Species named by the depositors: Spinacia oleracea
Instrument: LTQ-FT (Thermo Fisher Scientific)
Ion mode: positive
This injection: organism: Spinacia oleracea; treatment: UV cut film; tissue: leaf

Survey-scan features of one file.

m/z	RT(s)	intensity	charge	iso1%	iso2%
304.640	49	8.7e3	-	-	-
309.998	49	8.2e3	1	17	33
405.207	132	9.1e3	-	-	-
1361.269	134	1.1e4	-	-	-
203.098	134	9.0e3	-	-	-
810.888	134	8.4e3	-	-	-
614.294	372	2.3e4	-	-	-
552.865	372	2.0e4	-	-	-
425.284	372	1.4e4	-	-	-
691.077	373	2.4e4	-	-	-
343.124	373	2.0e4	1	23	-
1382.099	373	1.4e4	-	-	-
921.422	373	1.4e4	-	-	-
1105.698	373	1.3e4	-	-	-
258.110	373	1.3e4	-	-	-
394.905	373	1.3e4	-	-	-
425.280	373	1.2e4	-	-	-
460.721	373	1.2e4	-	-	-
614.307	375	1.7e4	-	-	-
691.093	375	1.6e4	-	-	-
552.877	375	1.3e4	-	-	-
394.914	375	1.0e4	-	-	-
425.292	375	9.5e3	-	-	-
502.615	375	9.1e3	-	-	-
204.087	377	1.1e4	-	-	-
289.092	381	1.0e4	-	-	-
361.134	383	2.4e4	-	-	-
543.133	383	1.9e4	-	-	-
691.048	383	1.9e4	-	-	-
325.118	383	1.8e4	-	-	-
614.267	383	1.7e4	-	-	-
394.892	383	1.2e4	-	-	-
460.701	383	1.2e4	-	-	-
360.150	383	9.3e3	-	-	-
108.372	384	2.9e4	-	-	-
376.038	384	2.5e4	-	-	-
487.166	384	2.0e4	-	-	-
342.140	384	1.9e4	-	-	-
610.285	384	1.9e4	-	-	-
235.181	384	1.5e4	-	-	-
505.177	384	1.5e4	-	-	-
385.171	384	9.5e3	-	-	-
108.372	384	8.2e3	-	-	-
1101.699	386	1.6e4	-	-	-
325.119	386	1.2e4	-	-	-
380.032	386	9.1e3	-	-	-
789.803	390	2.8e4	-	-	-
127.334	392	2.5e4	-	-	-
327.692	392	1.3e4	-	-	-
691.036	393	2.6e4	-	-	-
117.582	393	2.0e4	-	-	-
223.505	393	1.9e4	-	-	-
327.698	393	1.8e4	-	-	-
223.509	393	1.7e4	-	-	-
345.534	395	3.1e4	-	-	-
345.529	395	2.2e4	-	-	-
789.743	395	2.2e4	-	-	-
118.086	397	2.6e4	-	-	-
269.806	397	2.6e4	-	-	-
685.241	400	2.6e4	-	-	-
726.360	402	1.5e4	-	-	-
353.085	404	2.2e4	-	-	-
380.032	404	1.3e4	-	-	-
552.884	406	3.2e4	-	-	-
394.918	406	2.8e4	-	-	-
502.623	406	2.4e4	-	-	-
425.296	406	2.3e4	-	-	-
460.738	406	2.2e4	-	-	-
235.180	406	1.8e4	-	-	-
368.592	406	1.6e4	-	-	-
552.895	406	9.0e3	-	-	-
430.192	407	3.2e4	-	-	-
502.606	409	3.2e4	-	-	-
425.284	409	3.1e4	-	-	-
394.906	409	3.0e4	-	-	-
368.576	409	2.2e4	-	-	-
116.071	409	2.1e4	-	-	-
921.453	409	1.8e4	-	-	-
325.228	409	1.4e4	-	-	-
364.269	409	1.4e4	-	-	-
345.554	409	1.1e4	-	-	-
104.213	409	9.8e3	-	-	-
269.791	409	9.3e3	-	-	-
789.772	410	3.0e4	-	-	-
460.725	410	2.7e4	-	-	-
368.582	410	2.4e4	-	-	-
502.591	410	2.0e4	-	-	-
460.710	410	2.0e4	-	-	-
394.898	410	2.0e4	-	-	-
157.097	410	2.0e4	-	-	-
425.276	410	1.9e4	-	-	-
359.744	410	1.5e4	-	-	-
325.219	410	1.4e4	-	-	-
359.754	410	1.3e4	-	-	-
327.698	410	1.3e4	-	-	-
345.544	410	1.2e4	-	-	-
215.333	410	1.2e4	-	-	-
382.083	410	1.1e4	-	-	-
327.692	410	1.1e4	-	-	-
223.512	410	1.0e4	-	-	-
